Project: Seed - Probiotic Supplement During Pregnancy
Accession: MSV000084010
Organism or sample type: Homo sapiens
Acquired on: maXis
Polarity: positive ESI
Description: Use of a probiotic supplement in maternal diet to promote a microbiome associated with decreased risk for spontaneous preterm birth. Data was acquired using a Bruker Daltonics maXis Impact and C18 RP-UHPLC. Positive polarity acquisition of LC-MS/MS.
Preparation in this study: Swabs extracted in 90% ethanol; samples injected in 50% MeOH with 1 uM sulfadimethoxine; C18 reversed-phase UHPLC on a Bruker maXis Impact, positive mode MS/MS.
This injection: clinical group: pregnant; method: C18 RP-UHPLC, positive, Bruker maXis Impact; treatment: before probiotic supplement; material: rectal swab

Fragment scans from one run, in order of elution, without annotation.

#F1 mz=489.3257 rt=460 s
m/z	rel_int
489.3223	24.30
487.3648	100.00
487.3120	6.13
470.3366	6.99
469.3347	24.28
424.3327	2.98
423.3268	8.07
381.3196	4.37
285.1913	2.49
217.1570	3.61
209.0795	19.41

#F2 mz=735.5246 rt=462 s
m/z	rel_int
735.5259	100.00
733.5115	4.18
733.4520	3.60
733.4022	0.80
732.5020	1.61
732.4407	1.52
689.3505	0.82
615.4263	1.16
379.1668	0.78

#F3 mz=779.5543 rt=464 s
m/z	rel_int
779.5544	100.00
777.5377	2.28
776.5292	3.05
775.5180	0.68
395.3658	0.63

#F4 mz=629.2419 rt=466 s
m/z	rel_int
629.2390	100.00
627.4496	13.75
627.4082	15.78
626.8931	4.07
626.4027	9.75
626.3395	7.71
546.4009	3.90
508.2086	4.60
507.2026	11.05
410.1324	7.28
409.1280	27.44
337.1050	6.54
321.2442	4.42
262.1184	7.50
261.1125	27.00
189.0146	7.71
133.0856	6.98

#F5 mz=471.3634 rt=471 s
m/z	rel_int
471.3689	100.00
469.3420	2.36
455.3477	0.93
454.3416	7.45
453.3406	16.03
436.3327	0.58
435.3225	1.01
426.3499	1.26
425.3424	3.99
423.3279	0.55
409.3098	0.74
407.3383	0.70
384.3306	1.93
383.3340	7.94
367.3004	1.48
366.3002	0.73
365.3309	0.75
340.2765	0.62
339.2717	0.64
229.1581	0.78
217.1611	0.76
191.1803	0.65
137.1295	0.62
135.1153	1.26
123.1174	1.34
121.1003	0.62
109.1014	0.59
95.0855	1.01

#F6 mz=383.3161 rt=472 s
m/z	rel_int
383.3161	100.00
381.3318	29.27
365.3021	5.93
363.3252	3.94
145.0403	3.90
133.1038	4.49
129.0480	9.13
111.0370	6.87

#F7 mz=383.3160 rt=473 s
m/z	rel_int
383.3154	100.00
381.3346	22.80
363.3214	9.15
347.2905	2.74
145.0423	5.18
129.0488	6.63
127.0336	2.13
113.0161	2.69
111.0361	4.22

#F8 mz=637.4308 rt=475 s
m/z	rel_int
637.4329	100.00
635.4575	6.03
635.4165	5.35
634.4645	14.12
243.1189	2.05
135.0815	1.58

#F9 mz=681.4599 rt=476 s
m/z	rel_int
681.4578	100.00
679.4414	9.83
678.4913	2.03
678.4305	2.57
613.4182	2.26
365.1368	2.78
354.2721	2.29
353.2684	12.35
350.2824	1.57
349.2706	3.22
337.1058	4.47
119.0820	1.34

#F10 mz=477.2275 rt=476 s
m/z	rel_int
477.2263	100.00
475.3213	15.83
438.3473	10.46
415.3566	4.86
135.0802	6.17

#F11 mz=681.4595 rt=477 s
m/z	rel_int
681.4612	100.00
679.4406	8.26
678.4703	5.49
613.4160	4.28
365.1377	4.38
337.1091	2.34

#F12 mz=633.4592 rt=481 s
m/z	rel_int
633.4601	100.00
631.9333	0.94
631.4261	9.02
630.4725	1.30
630.4395	1.37
567.2866	1.01
519.2601	1.19
453.3737	1.28
335.2155	1.65
213.1064	0.98
129.0173	1.37

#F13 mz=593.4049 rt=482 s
m/z	rel_int
593.4058	100.00
591.4382	17.19
590.4377	59.77
589.4331	3.56
477.3304	1.33
411.3728	3.60
394.3576	1.35
393.3538	5.29

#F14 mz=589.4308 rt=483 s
m/z	rel_int
589.4319	100.00
587.4235	3.06
587.3842	4.63
587.2983	3.98
587.2587	2.11
519.2624	1.96
396.2092	1.66
395.2036	4.89
393.3561	3.89
317.1720	1.64
213.1156	2.39
109.0994	1.79

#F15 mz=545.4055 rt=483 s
m/z	rel_int
545.4054	100.00
543.3847	0.85
477.3427	0.76

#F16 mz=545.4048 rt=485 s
m/z	rel_int
545.4056	100.00
543.3929	5.89
543.3458	2.91

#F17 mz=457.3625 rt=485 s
m/z	rel_int
455.3342	87.51
439.3576	77.27
421.3444	100.00
203.1830	48.85
201.1650	77.85
191.1787	70.44
175.1498	69.90
163.1108	51.15
161.1360	60.25
149.1390	64.78
147.1150	46.58
133.1022	82.39
121.1006	49.44
109.1009	53.42
81.0715	44.32
69.0704	89.22

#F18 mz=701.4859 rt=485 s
m/z	rel_int
701.4838	100.00
699.4698	10.86
699.0643	2.37
698.4575	3.01
545.3575	2.54

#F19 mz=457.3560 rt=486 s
m/z	rel_int
457.3538	100.00
455.3315	0.91
439.3638	1.00
421.3481	3.11
369.3160	0.87
319.2285	0.89
301.2196	1.05
287.2338	0.68
233.1925	0.98
229.1944	0.74
217.1911	0.72
205.1601	0.82
191.1812	0.82
189.1631	1.39
187.1517	0.75
177.1642	0.86
171.1159	0.92
165.1301	0.80
161.1294	1.12
161.0922	0.69
149.0980	2.13
147.1181	0.92
137.1334	0.79
137.0988	0.98
135.1165	1.59
121.1007	0.93
107.0857	1.19
95.0844	1.50

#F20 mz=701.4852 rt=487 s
m/z	rel_int
701.4850	100.00
699.4674	11.55
699.4030	2.05
227.1298	2.26

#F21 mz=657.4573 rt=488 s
m/z	rel_int
657.4591	100.00
655.4505	14.70
654.4268	1.61

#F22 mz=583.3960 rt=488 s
m/z	rel_int
583.3929	100.00
581.4059	3.25
581.3510	2.96
558.0129	4.29
463.2113	4.51
365.1376	3.02

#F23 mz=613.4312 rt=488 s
m/z	rel_int
613.4318	100.00
611.4123	13.06
611.3561	2.26
610.3439	5.73
562.3450	1.60
127.1136	1.56

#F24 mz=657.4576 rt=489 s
m/z	rel_int
657.4585	100.00
655.4460	11.27
654.4359	2.22
653.9398	2.30
267.1247	2.35

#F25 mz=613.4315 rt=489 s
m/z	rel_int
613.4302	100.00
611.4184	11.33
611.3559	5.40
610.8938	1.55
610.4041	3.28
610.3451	8.93
609.9098	4.04
583.8902	2.44
412.3690	2.66
394.3582	2.66
317.1721	2.74
133.0869	1.35

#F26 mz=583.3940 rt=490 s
m/z	rel_int
583.3951	100.00
581.4036	5.70
581.3633	2.76
581.3054	2.73
317.1717	2.66

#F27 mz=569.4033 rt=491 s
m/z	rel_int
569.4048	100.00
567.3904	16.99
567.3199	2.48
505.3375	2.03
151.1116	2.52

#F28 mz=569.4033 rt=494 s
m/z	rel_int
569.4035	100.00
567.3895	11.53
567.3137	2.82

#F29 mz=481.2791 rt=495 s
m/z	rel_int
481.2793	100.00
479.3376	13.88
443.3203	7.03
425.2152	7.95

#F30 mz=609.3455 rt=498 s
m/z	rel_int
609.3428	100.00
607.4231	17.26
607.3278	12.72
606.4218	5.41
